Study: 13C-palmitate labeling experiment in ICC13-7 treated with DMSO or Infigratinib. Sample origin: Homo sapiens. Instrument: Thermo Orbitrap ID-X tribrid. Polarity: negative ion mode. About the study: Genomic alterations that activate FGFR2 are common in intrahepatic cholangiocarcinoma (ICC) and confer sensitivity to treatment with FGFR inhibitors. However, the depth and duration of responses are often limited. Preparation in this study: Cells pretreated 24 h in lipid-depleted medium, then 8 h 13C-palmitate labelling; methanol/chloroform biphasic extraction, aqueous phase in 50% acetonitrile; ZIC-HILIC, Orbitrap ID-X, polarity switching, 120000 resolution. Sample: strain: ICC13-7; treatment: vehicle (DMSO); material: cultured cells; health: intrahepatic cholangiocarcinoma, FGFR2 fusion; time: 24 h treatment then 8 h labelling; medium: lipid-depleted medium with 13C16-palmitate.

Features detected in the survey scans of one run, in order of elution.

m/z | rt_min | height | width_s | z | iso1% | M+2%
443.187 | 7.90 | 1.6e6 | 24 | 1 | 12 | -
128.035 | 7.90 | 6.0e5 | 5 | - | - | -
152.002 | 7.90 | 1.2e5 | 7 | - | - | -
311.117 | 7.90 | 7.4e4 | 60 | 1 | 15 | -
147.045 | 7.92 | 1.0e5 | 5 | - | - | -
174.099 | 7.95 | 8.1e5 | 7 | - | - | -
116.929 | 7.95 | 8.0e5 | 7 | - | - | -
124.991 | 7.95 | 6.0e5 | 37 | 1 | 3 | 6
187.042 | 7.95 | 3.3e5 | 12 | - | - | -
176.047 | 7.95 | 2.8e5 | 7 | - | - | -
539.219 | 7.95 | 9.2e4 | 39 | - | - | -
608.266 | 7.95 | 8.8e4 | 19 | - | - | -
117.929 | 7.95 | 8.5e4 | 17 | - | - | -
128.035 | 7.96 | 2.6e5 | 7 | - | - | -
124.991 | 7.96 | 1.9e5 | 5 | 1 | 9 | 18
174.099 | 7.99 | 8.3e5 | 10 | - | - | -
116.929 | 7.99 | 7.4e5 | 10 | - | - | -
78.919 | 7.99 | 3.9e5 | 53 | - | - | -
176.047 | 7.99 | 3.1e5 | 19 | - | - | -
367.143 | 7.99 | 2.7e5 | 51 | 1 | 16 | -
403.164 | 7.99 | 2.2e5 | 41 | - | - | -
134.895 | 7.99 | 1.3e5 | 12 | - | - | -
152.002 | 7.99 | 7.8e4 | 7 | - | - | -
175.043 | 8.00 | 1.2e6 | 12 | 1 | 1 | -
128.035 | 8.00 | 5.3e5 | 12 | - | - | -
165.075 | 8.00 | 3.2e5 | 17 | 1 | 5 | -
174.099 | 8.00 | 2.9e5 | 7 | - | - | -
176.043 | 8.00 | 2.3e5 | 12 | - | - | -
182.059 | 8.00 | 9.0e4 | 12 | 1 | 6 | -
147.045 | 8.00 | 9.0e4 | 7 | 1 | 11 | -
114.936 | 8.00 | 8.4e4 | 22 | - | - | -
134.895 | 8.00 | 7.5e4 | 12 | - | - | -
136.892 | 8.06 | 1.3e5 | 10 | - | - | -
94.981 | 8.06 | 1.3e5 | 17 | - | - | -
204.070 | 8.06 | 1.1e5 | 34 | - | - | -
385.153 | 8.06 | 1.1e5 | 41 | - | - | -
116.929 | 8.08 | 9.4e5 | 14 | - | - | -
134.895 | 8.08 | 2.2e5 | 10 | - | - | -
212.075 | 8.14 | 1.0e6 | 56 | - | - | -
134.895 | 8.14 | 1.0e6 | 10 | - | - | -
174.099 | 8.14 | 6.5e5 | 14 | - | - | -
80.917 | 8.14 | 4.5e5 | 22 | - | - | -
176.043 | 8.14 | 2.4e5 | 24 | - | - | -
233.046 | 8.14 | 1.2e5 | 121 | - | - | -
182.059 | 8.14 | 1.0e5 | 10 | 1 | 5 | -
175.043 | 8.16 | 9.4e5 | 11 | 1 | 8 | -
164.072 | 8.16 | 7.0e5 | 10 | - | - | -
116.929 | 8.16 | 2.2e5 | 10 | - | - | -
174.099 | 8.16 | 1.6e5 | 11 | - | - | -
136.892 | 8.16 | 1.1e5 | 15 | - | - | -
515.219 | 8.23 | 5.4e5 | 32 | 1 | 15 | -
136.892 | 8.23 | 4.9e5 | 15 | - | - | -
135.895 | 8.23 | 1.7e5 | 10 | 1 | 5 | 19
100.986 | 8.23 | 1.0e5 | 41 | - | - | -
188.056 | 8.23 | 8.7e4 | 14 | 1 | 11 | -
219.044 | 8.23 | 8.2e4 | 57 | - | - | -
117.929 | 8.23 | 8.2e4 | 32 | - | - | -
136.892 | 8.24 | 1.5e5 | 10 | - | - | -
136.892 | 8.31 | 6.0e5 | 15 | 1 | 1 | 2
94.981 | 8.31 | 1.2e5 | 15 | - | - | -
188.056 | 8.31 | 8.8e4 | 10 | 1 | 11 | -
112.052 | 8.31 | 7.6e4 | 32 | 1 | 5 | -
116.929 | 8.32 | 7.5e5 | 20 | - | - | -
135.895 | 8.32 | 2.2e5 | 15 | - | - | -
132.900 | 8.32 | 8.3e4 | 16 | - | - | -
307.112 | 8.39 | 9.2e5 | 19 | 1 | 17 | 3
228.127 | 8.39 | 8.8e5 | 19 | 1 | 13 | -
130.087 | 8.39 | 6.1e5 | 6 | 1 | 5 | -
80.917 | 8.39 | 4.9e5 | 38 | - | - | -
78.919 | 8.39 | 4.5e5 | 33 | - | - | -
128.035 | 8.41 | 6.6e5 | 20 | 1 | 1 | -
96.970 | 8.47 | 8.5e5 | 19 | - | - | -
134.895 | 8.49 | 8.0e5 | 10 | 1 | 10 | 76
116.928 | 8.49 | 2.1e5 | 19 | - | - | -
123.902 | 8.49 | 8.0e4 | 30 | - | - | -
128.035 | 8.55 | 9.0e5 | 14 | - | - | -
137.105 | 8.55 | 6.4e5 | 10 | - | - | -
131.091 | 8.55 | 6.3e5 | 14 | 1 | 7 | -
124.991 | 8.55 | 5.0e5 | 19 | - | - | -
162.023 | 8.55 | 4.7e5 | 15 | - | - | -
121.051 | 8.55 | 7.9e4 | 6 | - | - | -
124.991 | 8.56 | 1.6e5 | 24 | - | - | -
128.035 | 8.62 | 9.8e5 | 14 | 1 | 5 | -
162.023 | 8.62 | 6.0e5 | 9 | - | - | -
301.056 | 8.62 | 5.2e5 | 23 | 1 | 11 | 2
98.967 | 8.62 | 3.4e5 | 28 | - | - | -
160.098 | 8.62 | 3.3e5 | 23 | 1 | 7 | -
204.088 | 8.62 | 2.5e5 | 28 | 1 | 7 | 6
158.119 | 8.62 | 2.0e5 | 19 | 1 | 11 | -
202.109 | 8.62 | 1.9e5 | 23 | 1 | 12 | -
204.115 | 8.62 | 1.9e5 | 23 | - | - | -
160.125 | 8.62 | 1.8e5 | 19 | 1 | 9 | -
264.109 | 8.62 | 1.2e5 | 23 | 1 | 20 | -
144.975 | 8.62 | 7.4e4 | 22 | - | - | -
137.104 | 8.64 | 8.3e5 | 9 | - | - | -
131.091 | 8.64 | 6.8e5 | 9 | 1 | 5 | -
116.929 | 8.64 | 4.8e5 | 14 | - | - | -
128.035 | 8.64 | 3.7e5 | 14 | 1 | 13 | 5
176.043 | 8.64 | 3.2e5 | 28 | 1 | 12 | 3
135.895 | 8.64 | 1.8e5 | 14 | - | - | -
121.051 | 8.64 | 1.8e5 | 9 | 1 | 5 | -
128.035 | 8.70 | 1.4e6 | 14 | 1 | 3 | 1
162.023 | 8.70 | 6.5e5 | 27 | 1 | 3 | 5
239.066 | 8.70 | 4.9e5 | 19 | - | - | -
151.026 | 8.70 | 3.5e5 | 18 | 1 | 5 | -
203.090 | 8.70 | 2.8e5 | 14 | - | - | -
241.064 | 8.70 | 1.5e5 | 19 | - | - | -
123.902 | 8.70 | 7.3e4 | 19 | - | - | -
162.023 | 8.72 | 5.6e5 | 19 | 1 | 4 | 6
137.105 | 8.72 | 1.7e5 | 19 | - | - | -
287.122 | 8.78 | 1.2e6 | 14 | - | - | -
116.929 | 8.78 | 4.8e5 | 14 | - | - | -
299.122 | 8.78 | 4.5e5 | 19 | 1 | 9 | -
176.047 | 8.78 | 3.5e5 | 14 | - | - | -
136.893 | 8.78 | 1.1e5 | 14 | - | - | -
134.895 | 8.80 | 9.6e5 | 14 | - | - | -
121.051 | 8.80 | 1.3e5 | 9 | - | - | -
371.154 | 8.86 | 1.2e6 | 23 | 1 | 11 | -
135.895 | 8.86 | 3.4e5 | 14 | 1 | 5 | 14
187.042 | 8.86 | 1.9e5 | 10 | - | - | -
407.131 | 8.86 | 1.5e5 | 28 | 1 | 12 | 37
257.070 | 8.86 | 7.6e4 | 37 | - | - | -
128.035 | 8.87 | 7.6e5 | 13 | - | - | -
131.091 | 8.87 | 5.1e5 | 27 | - | - | -
124.991 | 8.87 | 3.4e5 | 14 | - | - | -
167.034 | 8.87 | 1.7e5 | 9 | - | - | -
323.099 | 8.94 | 8.5e5 | 19 | 1 | 7 | 28
215.090 | 8.94 | 7.7e5 | 23 | 1 | 6 | -
193.054 | 8.94 | 5.6e5 | 29 | - | - | -
71.025 | 8.94 | 4.6e5 | 23 | - | - | -
135.895 | 8.94 | 4.5e5 | 14 | - | - | -
143.057 | 8.94 | 3.6e5 | 20 | 1 | 4 | -
419.187 | 8.94 | 2.6e5 | 19 | - | - | -
288.125 | 8.94 | 2.1e5 | 19 | 1 | 11 | -
132.900 | 8.94 | 1.9e5 | 18 | - | - | -
227.090 | 8.94 | 1.5e5 | 23 | - | - | -
333.128 | 8.94 | 1.1e5 | 19 | - | - | -
131.059 | 8.94 | 9.1e4 | 9 | - | - | -
575.251 | 8.94 | 8.2e4 | 19 | - | - | -
288.119 | 8.94 | 7.5e4 | 19 | - | - | -
137.104 | 8.95 | 6.2e5 | 27 | - | - | -
359.154 | 9.01 | 1.4e6 | 23 | 1 | 9 | -
131.057 | 9.01 | 8.3e5 | 13 | - | - | -
247.041 | 9.01 | 8.2e5 | 55 | 1 | 5 | 31
395.131 | 9.01 | 3.6e5 | 18 | 1 | 13 | 30
176.043 | 9.01 | 2.6e5 | 27 | - | - | -
124.991 | 9.01 | 2.2e5 | 22 | - | - | -
151.026 | 9.01 | 1.1e5 | 23 | - | - | -
479.163 | 9.01 | 1.0e5 | 42 | - | - | -
176.047 | 9.03 | 2.9e5 | 32 | - | - | -
132.900 | 9.03 | 7.5e4 | 18 | - | - | -
76.970 | 9.09 | 8.9e5 | 66 | - | - | -
135.895 | 9.09 | 5.0e5 | 14 | - | - | -
116.929 | 9.09 | 4.6e5 | 37 | - | - | -
236.060 | 9.09 | 3.0e5 | 23 | 1 | 10 | -
238.067 | 9.09 | 1.3e5 | 23 | - | - | -
103.040 | 9.09 | 8.5e4 | 23 | - | - | -
100.986 | 9.09 | 8.3e4 | 14 | - | - | -
503.219 | 9.09 | 8.2e4 | 46 | - | - | -
143.057 | 9.17 | 3.1e5 | 14 | - | - | -
251.066 | 9.17 | 2.1e5 | 18 | - | - | -
148.044 | 9.17 | 1.4e5 | 6 | - | - | -
100.986 | 9.17 | 7.9e4 | 14 | - | - | -
253.063 | 9.17 | 7.7e4 | 18 | - | - | -
129.039 | 9.18 | 1.5e6 | 9 | 1 | 4 | 4
222.098 | 9.24 | 1.5e6 | 28 | - | - | -
431.187 | 9.24 | 4.8e5 | 23 | 1 | 17 | -
340.107 | 9.24 | 1.4e5 | 23 | 1 | 18 | -
467.163 | 9.24 | 1.1e5 | 37 | - | - | -
132.049 | 9.24 | 8.4e4 | 9 | - | - | -
135.895 | 9.26 | 5.7e5 | 22 | 1 | 5 | 29
132.900 | 9.26 | 2.4e5 | 27 | - | - | -
164.012 | 9.26 | 2.2e5 | 9 | - | - | -
175.045 | 9.26 | 1.5e5 | 18 | - | - | -
154.058 | 9.26 | 1.2e5 | 9 | - | - | -
130.089 | 9.26 | 1.0e5 | 9 | - | - | -
137.105 | 9.26 | 1.0e5 | 13 | - | - | -
129.039 | 9.32 | 1.6e6 | 10 | 1 | 3 | 8
148.044 | 9.32 | 8.0e5 | 14 | 1 | 6 | 4
150.017 | 9.32 | 1.3e5 | 17 | - | - | -
351.141 | 9.32 | 1.2e5 | 23 | - | - | -
217.083 | 9.32 | 1.1e5 | 18 | - | - | -
669.285 | 9.32 | 8.7e4 | 23 | - | - | -
132.049 | 9.32 | 8.4e4 | 10 | - | - | -
453.188 | 9.32 | 8.0e4 | 28 | - | - | -
134.895 | 9.33 | 1.4e6 | 9 | 1 | 3 | 13
258.075 | 9.39 | 1.5e6 | 28 | 1 | 9 | 29
460.197 | 9.39 | 4.0e5 | 24 | - | - | -
449.163 | 9.39 | 3.3e5 | 43 | - | - | -
134.896 | 9.39 | 3.0e5 | 13 | - | - | -
154.058 | 9.39 | 1.7e5 | 13 | - | - | -
223.102 | 9.39 | 1.5e5 | 28 | - | - | -
295.050 | 9.39 | 8.4e4 | 23 | - | - | -
134.895 | 9.41 | 9.1e5 | 20 | - | - | -
116.929 | 9.41 | 8.5e4 | 10 | - | - | -
187.042 | 9.47 | 1.0e6 | 15 | - | - | -
130.087 | 9.47 | 8.7e5 | 9 | - | - | -
148.044 | 9.47 | 5.9e5 | 13 | 1 | 8 | -
203.083 | 9.47 | 4.5e5 | 24 | 1 | 14 | -
216.114 | 9.47 | 4.3e5 | 20 | - | - | -
135.895 | 9.47 | 2.6e5 | 14 | - | - | -
259.073 | 9.47 | 2.3e5 | 47 | - | - | -
175.043 | 9.55 | 1.5e6 | 20 | - | - | -
94.981 | 9.55 | 1.2e6 | 15 | - | - | -
136.892 | 9.55 | 5.4e5 | 15 | - | - | -
237.081 | 9.55 | 1.1e5 | 15 | - | - | -
525.221 | 9.55 | 1.0e5 | 20 | - | - | -
128.035 | 9.57 | 6.8e5 | 28 | - | - | -
134.895 | 9.57 | 4.1e5 | 10 | - | - | -
134.895 | 9.64 | 1.4e6 | 15 | - | - | -
128.035 | 9.64 | 1.2e6 | 15 | - | - | -
237.095 | 9.64 | 8.3e5 | 24 | - | - | -
237.085 | 9.64 | 5.3e5 | 15 | - | - | -
237.097 | 9.64 | 2.3e5 | 29 | - | - | -
116.929 | 9.64 | 2.2e5 | 20 | - | - | -
513.221 | 9.64 | 1.8e5 | 20 | - | - | -
146.046 | 9.64 | 1.8e5 | 10 | 1 | 8 | 34
130.087 | 9.64 | 1.7e5 | 15 | - | - | -
237.101 | 9.64 | 1.3e5 | 24 | - | - | -
128.036 | 9.65 | 3.9e5 | 11 | - | - | -
136.892 | 9.65 | 1.5e5 | 25 | - | - | -
130.087 | 9.65 | 7.9e4 | 15 | - | - | -
134.895 | 9.72 | 1.1e6 | 15 | - | - | -
299.092 | 9.72 | 1.0e6 | 29 | 1 | 11 | 4
187.072 | 9.72 | 9.8e5 | 11 | - | - | -
713.288 | 9.72 | 8.6e5 | 24 | 1 | 24 | 13
146.046 | 9.72 | 4.7e5 | 15 | - | - | -
136.892 | 9.72 | 3.1e5 | 15 | - | - | -
951.386 | 9.72 | 1.3e5 | 24 | - | - | -
146.046 | 9.73 | 3.0e5 | 15 | - | - | -
175.043 | 9.73 | 3.0e5 | 20 | - | - | -
134.895 | 9.80 | 1.3e6 | 15 | - | - | -
146.046 | 9.80 | 1.1e6 | 15 | 1 | 8 | 1
76.970 | 9.80 | 4.3e5 | 19 | - | - | -
425.171 | 9.80 | 3.4e5 | 19 | - | - | -
202.081 | 9.80 | 1.8e5 | 16 | - | - | -
132.900 | 9.80 | 7.5e4 | 15 | - | - | -
441.188 | 9.88 | 1.2e6 | 14 | - | - | -
135.895 | 9.88 | 4.1e5 | 5 | - | - | -
116.072 | 9.88 | 3.6e5 | 5 | - | - | -
132.900 | 9.88 | 1.6e5 | 13 | - | - | -
497.172 | 9.88 | 1.6e5 | 47 | - | - | -
239.099 | 9.88 | 1.2e5 | 19 | - | - | -
116.035 | 9.88 | 1.1e5 | 14 | - | - | -
74.025 | 9.88 | 8.7e4 | 24 | - | - | -
169.062 | 9.88 | 8.1e4 | 9 | - | - | -
146.046 | 9.89 | 1.0e6 | 9 | 1 | 9 | 1
132.900 | 9.89 | 1.0e5 | 19 | - | - | -
130.088 | 9.89 | 9.2e4 | 10 | - | - | -
94.981 | 9.96 | 1.6e6 | 28 | - | - | -
146.046 | 9.96 | 1.4e6 | 19 | - | - | -
135.895 | 9.96 | 8.1e5 | 14 | - | - | -
241.063 | 9.96 | 6.3e5 | 14 | - | - | -
143.057 | 9.96 | 4.7e5 | 13 | - | - | -
132.900 | 9.96 | 3.6e5 | 9 | - | - | -
203.090 | 9.96 | 3.3e5 | 18 | - | - | -
137.892 | 9.96 | 2.6e5 | 9 | - | - | -
131.057 | 9.96 | 2.4e5 | 13 | - | - | -
295.050 | 9.96 | 1.2e5 | 18 | - | - | -
187.038 | 9.96 | 9.6e4 | 10 | - | - | -
148.052 | 9.97 | 4.1e5 | 19 | - | - | -
116.929 | 9.97 | 2.9e5 | 32 | - | - | -
122.085 | 9.97 | 1.9e5 | 9 | - | - | -
130.087 | 9.97 | 1.8e5 | 18 | - | - | -
151.061 | 9.97 | 1.8e5 | 9 | - | - | -
137.892 | 9.97 | 1.4e5 | 14 | - | - | -
144.030 | 9.97 | 8.3e4 | 9 | 1 | 7 | 1
116.072 | 10.03 | 1.5e6 | 9 | 1 | 4 | -
98.967 | 10.03 | 1.4e6 | 18 | - | - | -
247.041 | 10.03 | 8.0e5 | 18 | - | - | -
132.900 | 10.03 | 3.4e5 | 15 | - | - | -
114.056 | 10.03 | 2.5e5 | 5 | - | - | -
323.099 | 10.03 | 2.0e5 | 23 | - | - | -
287.122 | 10.03 | 1.9e5 | 28 | - | - | -
325.096 | 10.03 | 7.4e4 | 23 | - | - | -
187.038 | 10.05 | 3.6e5 | 9 | - | - | -
189.035 | 10.05 | 1.1e5 | 9 | - | - | -
116.072 | 10.11 | 1.5e6 | 14 | 1 | 3 | -
116.072 | 10.11 | 9.1e5 | 14 | 1 | 5 | -
114.056 | 10.11 | 8.1e5 | 14 | 1 | 7 | -
135.895 | 10.11 | 7.7e5 | 14 | 1 | 0 | -
103.015 | 10.11 | 2.1e5 | 9 | - | - | -
216.099 | 10.11 | 2.1e5 | 18 | - | - | -
122.085 | 10.11 | 2.1e5 | 9 | - | - | -
203.067 | 10.11 | 9.5e4 | 46 | - | - | -
100.986 | 10.11 | 7.5e4 | 28 | - | - | -
135.895 | 10.12 | 4.6e5 | 13 | 1 | 1 | 39
114.056 | 10.19 | 1.3e6 | 14 | 1 | 3 | -
92.928 | 10.19 | 2.4e5 | 18 | - | - | -
395.131 | 10.19 | 1.9e5 | 37 | 1 | 11 | 38
103.015 | 10.19 | 1.9e5 | 13 | - | - | -
383.131 | 10.19 | 1.7e5 | 18 | 1 | 10 | 36
347.154 | 10.19 | 7.4e4 | 28 | - | - | -
135.895 | 10.20 | 4.6e5 | 18 | 1 | 1 | 38
132.901 | 10.20 | 2.1e5 | 9 | - | - | -
120.070 | 10.20 | 9.8e4 | 9 | - | - | -
130.087 | 10.20 | 8.9e4 | 9 | - | - | -
114.056 | 10.26 | 1.2e6 | 14 | 1 | 3 | 2
247.041 | 10.26 | 1.1e6 | 37 | 1 | 6 | 1
116.072 | 10.26 | 5.1e5 | 13 | - | - | -
151.061 | 10.26 | 3.7e5 | 14 | 1 | 4 | 1
187.038 | 10.28 | 9.4e5 | 18 | 1 | 5 | 36
114.056 | 10.28 | 8.3e5 | 18 | 1 | 5 | 2
135.895 | 10.28 | 7.2e5 | 9 | 1 | 4 | 25
114.056 | 10.34 | 7.6e5 | 14 | - | - | -
76.970 | 10.34 | 5.9e5 | 23 | - | - | -
171.066 | 10.34 | 4.0e5 | 6 | - | - | -
116.929 | 10.34 | 2.1e5 | 37 | - | - | -
175.063 | 10.34 | 1.1e5 | 6 | - | - | -
208.935 | 10.34 | 9.6e4 | 32 | - | - | -
275.122 | 10.49 | 1.0e5 | 18 | - | - | -
143.057 | 10.49 | 7.7e4 | 18 | - | - | -
175.043 | 10.51 | 8.1e5 | 23 | - | - | -
173.058 | 10.51 | 7.0e5 | 14 | - | - | -
171.066 | 10.51 | 5.5e5 | 14 | 1 | 7 | 7
202.077 | 10.51 | 1.9e5 | 9 | - | - | -
138.890 | 10.51 | 7.6e4 | 24 | - | - | -
151.061 | 10.51 | 7.5e4 | 17 | - | - | -
311.099 | 10.57 | 1.3e6 | 18 | - | - | -
157.053 | 10.57 | 1.1e6 | 5 | 1 | 4 | -
135.895 | 10.57 | 8.9e5 | 18 | 1 | 6 | 27
313.096 | 10.57 | 3.9e5 | 14 | - | - | -
132.900 | 10.57 | 3.7e5 | 27 | - | - | -
114.020 | 10.57 | 3.0e5 | 14 | - | - | -
131.046 | 10.57 | 2.6e5 | 14 | - | - | -
196.075 | 10.57 | 1.6e5 | 10 | - | - | -
467.163 | 10.57 | 1.5e5 | 18 | - | - | -
233.022 | 10.57 | 1.3e5 | 14 | - | - | -
96.009 | 10.57 | 1.3e5 | 14 | - | - | -
213.078 | 10.57 | 1.3e5 | 41 | - | - | -
388.118 | 10.57 | 1.2e5 | 18 | - | - | -
347.121 | 10.57 | 1.2e5 | 14 | - | - | -
129.067 | 10.57 | 1.1e5 | 9 | - | - | -
455.163 | 10.57 | 1.0e5 | 18 | - | - | -
203.090 | 10.57 | 9.4e4 | 14 | - | - | -
174.060 | 10.58 | 1.5e6 | 10 | 1 | 2 | 6
146.082 | 10.64 | 3.2e5 | 9 | - | - | -
209.033 | 10.64 | 2.3e5 | 18 | 1 | 8 | 48
231.015 | 10.64 | 2.3e5 | 18 | - | - | -
211.040 | 10.64 | 9.7e4 | 23 | - | - | -
157.053 | 10.66 | 1.1e6 | 9 | - | - | -
155.046 | 10.66 | 1.0e6 | 10 | - | - | -
135.895 | 10.66 | 5.8e5 | 28 | - | - | -
132.900 | 10.66 | 2.3e5 | 19 | - | - | -
131.046 | 10.66 | 8.1e4 | 14 | - | - | -
222.098 | 10.72 | 7.2e5 | 32 | 1 | 6 | -
92.928 | 10.72 | 4.9e5 | 37 | - | - | -
76.970 | 10.72 | 3.6e5 | 28 | - | - | -
197.078 | 10.72 | 1.7e5 | 9 | - | - | -
146.082 | 10.73 | 7.9e5 | 10 | 1 | 12 | -
157.037 | 10.73 | 2.5e5 | 9 | - | - | -
132.900 | 10.73 | 2.2e5 | 32 | - | - | -
101.024 | 10.79 | 9.0e5 | 13 | - | - | -
155.046 | 10.79 | 8.4e5 | 8 | - | - | -
135.895 | 10.79 | 4.6e5 | 14 | 1 | 5 | 27
232.051 | 10.79 | 2.1e5 | 18 | - | - | -
180.067 | 10.79 | 1.9e5 | 5 | - | - | -
393.156 | 10.79 | 1.5e5 | 18 | - | - | -
234.048 | 10.79 | 1.3e5 | 18 | - | - | -
175.063 | 10.81 | 1.3e6 | 10 | - | - | -
157.037 | 10.81 | 2.1e5 | 9 | - | - | -
146.082 | 10.87 | 1.3e6 | 8 | - | - | -
180.067 | 10.89 | 1.3e6 | 9 | 1 | 7 | -
376.118 | 10.95 | 7.1e5 | 19 | 1 | 20 | 21
249.038 | 10.95 | 3.7e5 | 38 | 1 | 5 | -
179.056 | 10.95 | 2.5e5 | 15 | 1 | 6 | 2
302.055 | 10.95 | 1.9e5 | 19 | - | - | -
383.131 | 10.95 | 1.7e5 | 19 | - | - | -
390.134 | 10.95 | 1.3e5 | 19 | 1 | 21 | -
399.113 | 10.95 | 8.6e4 | 19 | - | - | -
216.043 | 10.95 | 8.4e4 | 19 | - | - | -
140.976 | 10.95 | 8.3e4 | 14 | - | - | -
283.030 | 10.95 | 7.9e4 | 19 | - | - | -
180.067 | 11.03 | 6.7e5 | 9 | 1 | 1 | 1
386.103 | 11.03 | 2.8e5 | 28 | 1 | 20 | 26
208.935 | 11.03 | 1.7e5 | 28 | - | - | -
116.929 | 11.03 | 1.3e5 | 33 | - | - | -
190.094 | 11.03 | 1.3e5 | 18 | - | - | -
175.044 | 11.04 | 1.5e5 | 14 | - | - | -
134.895 | 11.12 | 1.6e6 | 10 | 1 | 1 | 54
135.895 | 11.12 | 2.7e5 | 14 | 1 | 5 | 57
291.060 | 11.19 | 4.4e5 | 19 | - | - | -
212.023 | 11.19 | 3.6e5 | 24 | - | - | -
87.973 | 11.19 | 1.7e5 | 19 | - | - | -
311.045 | 11.19 | 1.4e5 | 19 | - | - | -
106.981 | 11.19 | 1.2e5 | 10 | - | - | -
290.066 | 11.19 | 1.0e5 | 19 | - | - | -
125.946 | 11.19 | 7.4e4 | 29 | - | - | -
134.895 | 11.20 | 1.2e6 | 10 | 1 | 0 | 69
135.895 | 11.20 | 1.4e5 | 19 | 1 | 9 | 28
142.973 | 11.27 | 5.0e5 | 19 | - | - | -
89.970 | 11.27 | 2.3e5 | 24 | - | - | -
87.973 | 11.27 | 2.3e5 | 29 | - | - | -
175.043 | 11.27 | 1.6e5 | 14 | - | - | -
135.895 | 11.28 | 2.5e5 | 14 | 1 | 4 | 16
92.928 | 11.35 | 5.6e5 | 39 | - | - | -
94.925 | 11.35 | 3.9e5 | 44 | - | - | -
134.895 | 11.36 | 8.0e5 | 10 | - | - | -
135.895 | 11.36 | 9.1e4 | 15 | 1 | 10 | 43
70.946 | 11.43 | 7.4e5 | 44 | - | - | -
